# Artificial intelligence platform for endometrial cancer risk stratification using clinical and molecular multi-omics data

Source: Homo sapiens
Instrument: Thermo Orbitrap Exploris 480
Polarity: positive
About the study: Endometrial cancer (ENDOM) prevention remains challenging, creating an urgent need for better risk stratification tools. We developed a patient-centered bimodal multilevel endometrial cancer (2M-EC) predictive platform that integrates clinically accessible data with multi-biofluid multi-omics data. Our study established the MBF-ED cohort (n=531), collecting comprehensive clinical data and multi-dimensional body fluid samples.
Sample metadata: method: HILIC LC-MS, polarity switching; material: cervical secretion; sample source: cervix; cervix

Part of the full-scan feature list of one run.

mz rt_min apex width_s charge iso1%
100.076 0.25 3.6e5 24 - -
668.074 0.34 1.7e6 3 1 50
666.057 0.36 9.3e5 3 1 55
437.116 0.37 1.8e6 3 1 24
694.137 0.37 1.0e6 3 1 55
429.373 0.37 7.2e5 3 - -
491.292 0.37 6.7e5 3 - -
430.378 0.37 3.5e5 3 - -
483.179 0.38 3.4e6 5 1 20
467.205 0.38 3.3e6 5 1 22
499.152 0.38 1.0e6 3 1 27
520.433 0.39 3.4e6 3 1 33
461.197 0.39 3.4e6 3 1 22
468.299 0.39 3.3e6 3 1 26
440.267 0.39 2.8e6 3 1 23
548.428 0.39 2.4e6 3 1 33
646.395 0.39 1.3e6 3 - -
423.241 0.39 9.3e5 3 - -
538.444 0.39 8.3e5 3 - -
513.357 0.39 8.2e5 3 1 33
569.419 0.39 7.4e5 4 - -
490.281 0.39 5.4e5 3 - -
333.098 0.39 3.9e5 3 - -
354.101 0.39 3.7e5 3 - -
379.318 0.39 3.5e5 4 - -
251.047 0.40 3.2e6 3 1 14
297.240 0.40 2.3e6 4 1 20
307.109 0.40 2.1e6 3 1 15
548.386 0.40 2.0e6 3 1 36
492.323 0.40 1.7e6 3 1 31
325.271 0.40 1.2e6 4 1 24
275.258 0.40 8.9e5 3 - -
377.197 0.40 7.4e5 4 - -
313.214 0.40 6.1e5 3 - -
320.316 0.40 5.9e5 4 - -
107.070 0.40 5.7e5 3 - -
497.278 0.40 5.4e5 4 - -
303.289 0.40 4.9e5 3 - -
114.066 0.40 4.4e5 7 - -
405.228 0.40 4.0e5 4 - -
